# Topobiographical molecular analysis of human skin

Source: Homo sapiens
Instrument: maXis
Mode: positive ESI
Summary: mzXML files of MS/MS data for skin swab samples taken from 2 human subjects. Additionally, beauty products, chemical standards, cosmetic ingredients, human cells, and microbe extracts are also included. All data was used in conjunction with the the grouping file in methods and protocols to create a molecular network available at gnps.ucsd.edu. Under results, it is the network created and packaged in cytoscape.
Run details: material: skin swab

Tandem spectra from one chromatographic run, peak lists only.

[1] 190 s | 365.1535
++++ 50-100%: m/z 137.094; 163.072; 167.069; 184.089; 205.044; 206.058; 227.161; 235.098; 273.092; 292.195; 326.032; 334.112; 336.110; 338.100; 339.219; 342.685; 363.142; 363.179

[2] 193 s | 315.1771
++++ 50-100%: m/z 107.049; 133.065
+++ 20-50%: m/z 149.060; 191.105; 237.090; 295.132
++ 5-20%: m/z 105.033; 105.070; 108.053; 116.059; 134.065; 152.059; 181.066; 185.091; 211.076; 238.092; 290.125; 313.233

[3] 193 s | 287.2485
++++ 50-100%: m/z 184.169
+++ 20-50%: m/z 185.172
++ 5-20%: m/z 95.086; 107.049; 109.101; 115.040; 155.109; 165.128; 196.096; 211.132; 223.128; 245.153; 247.243; 251.173; 266.259; 277.112; 279.051; 285.276

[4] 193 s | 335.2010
++++ 50-100%: m/z 113.061; 150.059; 219.098; 265.008; 293.229
+++ 20-50%: m/z 129.056; 147.113; 165.056; 276.126; 319.151; 333.204

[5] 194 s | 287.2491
++++ 50-100%: m/z 184.169
++ 5-20%: m/z 110.104; 135.121; 144.042; 155.124; 163.156; 185.172; 187.141; 203.107; 206.164; 257.080; 285.115; 285.281

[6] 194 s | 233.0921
++++ 50-100%: m/z 157.088; 186.093; 209.098; 217.105; 218.112

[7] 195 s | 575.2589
++++ 50-100%: m/z 365.138; 366.135
++ 5-20%: m/z 123.048; 150.064; 171.001; 181.048; 184.850; 197.024; 233.076; 255.927; 265.199; 269.059; 335.108; 363.034; 365.024; 403.210; 430.055; 456.766

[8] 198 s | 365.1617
++++ 50-100%: m/z 153.127; 183.148; 194.114; 195.114; 199.039; 232.150; 237.114; 244.111; 247.087; 309.162; 311.136; 349.199; 363.181; 363.260

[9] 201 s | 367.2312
++++ 50-100%: m/z 365.133
+++ 20-50%: m/z 251.125
++ 5-20%: m/z 109.064; 133.101; 143.068; 173.098; 185.112; 189.121; 198.153; 210.111; 228.115; 253.161; 264.167; 309.169; 310.188; 349.190; 365.197; 365.230

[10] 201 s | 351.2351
++++ 50-100%: m/z 147.077; 276.159; 285.105; 293.138; 335.229; 349.159; 349.195

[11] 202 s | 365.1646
++++ 50-100%: m/z 251.122
+++ 20-50%: m/z 139.077; 167.108; 197.016; 219.133; 233.114; 243.105; 252.131; 255.057; 257.185; 284.119; 291.150; 292.171; 295.060; 309.164; 326.197; 345.876; 349.196

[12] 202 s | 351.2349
++++ 50-100%: m/z 137.094; 141.089; 149.097; 155.069; 168.071; 175.068; 189.113; 218.228; 239.145; 249.107; 263.066; 282.172; 293.137; 333.189; 349.164; 349.197
+++ 20-50%: m/z 136.996; 193.103

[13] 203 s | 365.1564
++++ 50-100%: m/z 134.105; 251.122; 285.286
+++ 20-50%: m/z 99.901; 121.027; 162.058; 167.071; 190.134; 205.061; 222.119; 249.110; 251.081; 252.138; 287.058; 303.209; 321.097; 327.198; 348.153

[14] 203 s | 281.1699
++++ 50-100%: m/z 211.075
+++ 20-50%: m/z 197.059; 212.077; 225.091
++ 5-20%: m/z 115.051; 129.072; 149.092; 165.069; 168.058; 181.064; 183.078; 191.105; 199.071; 205.067; 226.095; 239.104; 265.142; 279.134

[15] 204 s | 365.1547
++++ 50-100%: m/z 107.086; 126.105; 149.106; 156.086; 164.117; 187.062; 201.026; 233.063; 243.103; 251.128; 259.089; 271.248; 307.116; 309.165; 319.170; 327.107; 345.118
+++ 20-50%: m/z 105.034

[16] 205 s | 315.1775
++++ 50-100%: m/z 149.060; 279.137
+++ 20-50%: m/z 211.074; 280.141
++ 5-20%: m/z 105.034; 115.053; 129.070; 150.063; 165.067; 166.079; 199.078; 212.076; 223.076; 225.091; 237.092; 241.084; 253.122; 297.147

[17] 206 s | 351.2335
++++ 50-100%: m/z 293.136
+++ 20-50%: m/z 150.984; 151.093; 167.031; 167.070; 173.043; 186.120; 218.154; 231.176; 232.086; 235.093; 255.076; 275.169; 285.068; 289.134; 293.188; 349.161; 349.205

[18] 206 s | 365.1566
++++ 50-100%: m/z 135.039; 158.968; 181.048; 227.065; 239.080; 249.150; 251.126; 278.148; 284.990; 293.140; 309.170; 329.148; 363.172
+++ 20-50%: m/z 123.039; 137.089; 257.192; 322.106; 363.224

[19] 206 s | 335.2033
++++ 50-100%: m/z 106.033; 107.047; 144.061; 149.058; 150.063; 151.096; 155.074; 185.093; 207.127; 235.995; 241.024; 244.136; 291.108; 295.039; 333.168
+++ 20-50%: m/z 320.198

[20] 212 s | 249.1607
++++ 50-100%: m/z 121.101; 133.101; 150.067; 152.125; 171.069; 185.045; 193.123; 201.093; 213.159; 218.090; 247.085
+++ 20-50%: m/z 167.063; 207.101; 229.080; 247.202

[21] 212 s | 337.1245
++++ 50-100%: m/z 335.180
+++ 20-50%: m/z 109.105; 120.064; 142.005; 142.080; 147.057; 159.078; 213.095; 219.086; 230.080; 233.078; 247.149; 258.187; 265.140; 275.083; 277.098; 281.080; 326.154

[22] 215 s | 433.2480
++++ 50-100%: m/z 307.169
+++ 20-50%: m/z 107.050; 131.049; 187.113; 350.182
++ 5-20%: m/z 133.063; 159.084; 171.083; 173.096; 184.090; 185.059; 203.074; 283.163; 308.173; 349.177; 361.178; 379.193; 379.246

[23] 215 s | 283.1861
++++ 50-100%: m/z 107.049
+++ 20-50%: m/z 189.126
++ 5-20%: m/z 108.055; 117.094; 127.063; 133.066; 133.103; 147.079; 148.082; 152.080; 164.125; 190.131; 207.107; 223.096; 243.234; 259.031; 265.154; 281.148

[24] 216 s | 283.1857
++++ 50-100%: m/z 107.049
+++ 20-50%: m/z 189.127; 211.076; 281.155
++ 5-20%: m/z 95.084; 103.054; 121.101; 127.150; 133.067; 145.127; 147.081; 165.068; 181.066; 194.076; 195.170; 213.087; 218.113; 223.089

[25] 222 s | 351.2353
++++ 50-100%: m/z 349.195
+++ 20-50%: m/z 135.120; 163.074; 171.111; 183.100; 184.072; 195.099; 197.086; 201.159; 216.066; 251.138; 252.138; 267.174; 275.103; 284.856; 313.210; 327.164; 330.022

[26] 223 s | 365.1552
++++ 50-100%: m/z 195.101; 225.109; 345.148; 363.177; 363.213
+++ 20-50%: m/z 152.149; 155.104; 169.937; 203.126; 217.145; 218.146; 249.144; 272.212; 284.155; 303.122; 345.230; 349.174; 363.246

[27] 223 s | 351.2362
++++ 50-100%: m/z 111.079; 159.111; 197.010; 224.073; 250.121; 261.071; 285.713; 299.206; 333.211; 349.165; 349.197
+++ 20-50%: m/z 99.082; 111.045; 149.099; 182.111; 207.136; 208.001; 321.685

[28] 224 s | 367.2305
++++ 50-100%: m/z 195.099; 365.134
++ 5-20%: m/z 101.028; 123.037; 134.068; 159.183; 178.093; 196.103; 208.127; 224.171; 231.993; 291.152; 293.208; 305.168; 330.983; 349.137; 365.190
+ 0-5%: m/z 166.091

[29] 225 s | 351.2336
++++ 50-100%: m/z 349.193
+++ 20-50%: m/z 91.048; 103.051; 105.032; 109.068; 147.043; 149.058; 211.066; 217.075; 249.085; 251.056; 291.023; 324.168
++ 5-20%: m/z 335.212

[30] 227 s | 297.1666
++++ 50-100%: m/z 237.090; 257.247; 279.139
+++ 20-50%: m/z 99.081; 199.073; 211.072; 275.256
++ 5-20%: m/z 103.076; 133.085; 152.059; 165.069; 190.077; 191.086; 217.031; 238.092; 251.105; 261.131; 280.142

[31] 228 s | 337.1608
++++ 50-100%: m/z 335.183
++ 5-20%: m/z 128.082; 167.160; 194.077; 201.165; 238.018; 249.151; 263.047; 285.145; 293.167; 299.117; 300.024; 335.122

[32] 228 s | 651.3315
++++ 50-100%: m/z 337.105; 337.140
+++ 20-50%: m/z 338.143
++ 5-20%: m/z 95.082; 187.107; 244.155; 262.061; 271.019; 309.200; 312.101; 335.180; 338.107; 347.189; 355.145; 419.740; 425.191; 432.239; 526.309

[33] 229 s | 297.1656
++++ 50-100%: m/z 237.092; 279.137
+++ 20-50%: m/z 211.075; 223.073; 251.112; 251.145; 257.246; 280.144
++ 5-20%: m/z 158.975; 166.077; 191.078; 194.072; 201.072; 213.088; 235.114; 261.129; 262.131; 275.254

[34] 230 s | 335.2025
++++ 50-100%: m/z 137.061; 145.101; 150.064; 162.104; 188.002; 203.152; 204.125; 235.104; 328.132; 333.167; 333.201
+++ 20-50%: m/z 105.032; 133.092; 149.060; 238.141; 239.142; 305.165; 315.083

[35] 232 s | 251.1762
++++ 50-100%: m/z 105.034; 195.105; 233.149; 249.143
+++ 20-50%: m/z 125.100; 139.112; 209.031; 217.122; 231.121

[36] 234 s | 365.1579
++++ 50-100%: m/z 363.180
+++ 20-50%: m/z 105.034; 192.138; 209.116; 215.073; 243.097; 246.107; 271.068; 297.063; 311.192; 363.210

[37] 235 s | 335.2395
++++ 50-100%: m/z 149.061; 150.063; 162.137; 295.029
+++ 20-50%: m/z 153.090; 166.005; 200.106; 202.173; 203.039; 213.052; 215.030; 235.098; 319.190; 333.159; 333.201

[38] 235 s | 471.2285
++++ 50-100%: m/z 309.148; 310.151
++ 5-20%: m/z 130.044; 131.044; 151.077; 187.073; 193.065; 207.082; 211.080; 229.086; 233.080; 255.104; 261.108
+ 0-5%: m/z 133.089; 148.052; 189.086; 192.093; 269.166

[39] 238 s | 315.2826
++++ 50-100%: m/z 212.200
+++ 20-50%: m/z 149.060
++ 5-20%: m/z 105.034; 155.146; 213.203
+ 0-5%: m/z 101.946; 106.037; 128.060; 150.059; 155.069; 180.150; 210.079; 211.014; 212.075; 229.986; 235.955; 263.166; 305.047

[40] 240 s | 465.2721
++++ 50-100%: m/z 227.125; 261.109
++ 5-20%: m/z 105.034; 151.072; 164.967; 187.008; 205.157; 211.173; 249.157; 251.117; 260.300; 263.115; 300.670; 347.163; 370.105; 415.657; 423.165; 465.271

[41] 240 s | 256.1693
++++ 50-100%: m/z 163.075
+++ 20-50%: m/z 105.033
++ 5-20%: m/z 106.038; 164.080
+ 0-5%: m/z 103.079; 122.106; 135.123; 153.128; 159.136; 162.963; 177.117; 185.161; 197.130; 219.211; 239.127; 240.133; 240.229; 247.077

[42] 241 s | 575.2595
++++ 50-100%: m/z 337.106
+++ 20-50%: m/z 261.108
++ 5-20%: m/z 95.086; 125.098; 161.060; 212.133; 271.166; 276.083; 334.210; 338.108; 349.211; 354.151; 365.137; 394.246; 419.202; 453.758; 479.289; 524.400

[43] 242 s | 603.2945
++++ 50-100%: m/z 365.135
+++ 20-50%: m/z 261.108; 366.136
++ 5-20%: m/z 105.036; 123.043; 136.901; 137.059; 170.080; 197.010; 200.114; 212.124; 273.193; 301.173; 367.143; 387.141; 393.242; 526.829; 601.294

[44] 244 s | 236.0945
++++ 50-100%: m/z 163.075
+++ 20-50%: m/z 105.034
++ 5-20%: m/z 117.090; 123.011; 141.021; 155.070
+ 0-5%: m/z 100.988; 106.051; 109.101; 113.061; 120.994; 123.043; 145.017; 146.039; 195.114; 216.150; 217.108; 225.089

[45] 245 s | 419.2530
++++ 50-100%: m/z 213.113; 383.206; 401.216
+++ 20-50%: m/z 227.131; 231.122; 245.139
++ 5-20%: m/z 97.102; 107.088; 110.037; 228.133; 246.142; 261.109; 288.070; 303.138; 367.249; 384.211; 402.221; 403.221

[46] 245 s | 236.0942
++++ 50-100%: m/z 163.075
+++ 20-50%: m/z 105.033
++ 5-20%: m/z 117.091
+ 0-5%: m/z 113.063; 123.043; 140.985; 145.089; 163.027; 163.044; 171.027; 177.123; 185.868; 196.001; 213.916; 213.972; 214.083; 218.087; 220.097

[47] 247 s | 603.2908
++++ 50-100%: m/z 365.136
+++ 20-50%: m/z 261.108; 366.139
++ 5-20%: m/z 167.037; 169.086; 191.001; 191.042; 209.057; 278.171; 287.095; 293.140; 304.089; 308.183; 351.109; 365.192; 367.138; 409.078; 549.301

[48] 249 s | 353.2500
++++ 50-100%: m/z 351.213
+++ 20-50%: m/z 101.094; 167.039; 193.125; 225.116; 227.146; 253.123; 313.300; 331.068; 334.326; 335.090; 351.131; 351.173
++ 5-20%: m/z 335.219

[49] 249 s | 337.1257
++++ 50-100%: m/z 124.035; 187.892; 293.896; 335.181; 335.217

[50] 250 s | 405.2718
++++ 50-100%: m/z 387.237
+++ 20-50%: m/z 227.128; 245.138; 369.226; 388.240
++ 5-20%: m/z 125.095; 171.099; 189.113; 190.124; 217.144; 246.141; 389.248
+ 0-5%: m/z 91.054; 95.049; 103.055; 194.094; 373.682; 403.134

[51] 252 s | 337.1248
++++ 50-100%: m/z 147.115; 236.111; 237.111; 239.237; 251.166; 268.034; 274.219; 335.220

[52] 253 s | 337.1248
++++ 50-100%: m/z 335.217
+++ 20-50%: m/z 107.964; 145.041; 202.113; 238.033; 267.106; 289.115; 295.090; 302.161; 317.201; 335.178

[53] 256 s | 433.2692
++++ 50-100%: m/z 227.127; 245.139; 415.231
+++ 20-50%: m/z 228.131; 246.142
++ 5-20%: m/z 125.096; 171.100; 189.112; 247.148; 277.221; 397.222; 398.226; 416.239
+ 0-5%: m/z 149.053; 217.081; 361.152; 395.198; 417.235

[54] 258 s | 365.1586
++++ 50-100%: m/z 106.037; 149.024; 273.141; 363.176; 363.212
+++ 20-50%: m/z 147.081; 151.035; 151.110; 161.134; 223.095; 242.062; 332.918; 349.111

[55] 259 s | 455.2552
++++ 50-100%: m/z 113.063; 141.091; 153.090; 191.088; 193.073; 213.113; 283.170
+++ 20-50%: m/z 139.075; 165.072; 165.092; 183.135; 211.132; 235.125; 249.122; 289.138; 324.190; 358.144; 417.243

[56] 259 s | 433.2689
++++ 50-100%: m/z 227.128; 245.138; 415.234
+++ 20-50%: m/z 228.130; 397.222; 416.237
++ 5-20%: m/z 97.101; 125.094; 171.100; 189.113; 209.158; 246.139; 331.077; 379.183; 392.106; 399.228; 417.246
+ 0-5%: m/z 232.138

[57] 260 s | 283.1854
++++ 50-100%: m/z 107.049
+++ 20-50%: m/z 189.127
++ 5-20%: m/z 108.053; 147.079
+ 0-5%: m/z 97.101; 106.932; 109.053; 121.064; 133.064; 134.068; 146.073; 167.183; 190.130; 220.053; 235.110; 257.020; 265.157; 265.183

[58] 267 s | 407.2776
++++ 50-100%: m/z 99.040; 111.051; 133.083; 139.051; 155.106; 157.128; 203.126; 207.116; 229.143; 247.028; 279.237; 295.234; 313.117; 364.185; 367.185; 392.050; 405.219; 405.293

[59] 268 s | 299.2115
++++ 50-100%: m/z 266.248
+++ 20-50%: m/z 236.233; 257.246
++ 5-20%: m/z 91.053; 97.067; 97.101; 103.075; 106.068; 182.118; 200.199; 226.219; 238.896; 239.231; 256.058; 264.232; 279.154; 280.181; 284.260

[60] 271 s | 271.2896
++++ 50-100%: m/z 240.230
++ 5-20%: m/z 107.083; 136.081; 137.094; 241.231; 249.135; 254.247
+ 0-5%: m/z 117.068; 143.949; 145.104; 151.106; 225.161; 237.194; 241.111; 251.116; 251.163; 255.120; 269.111
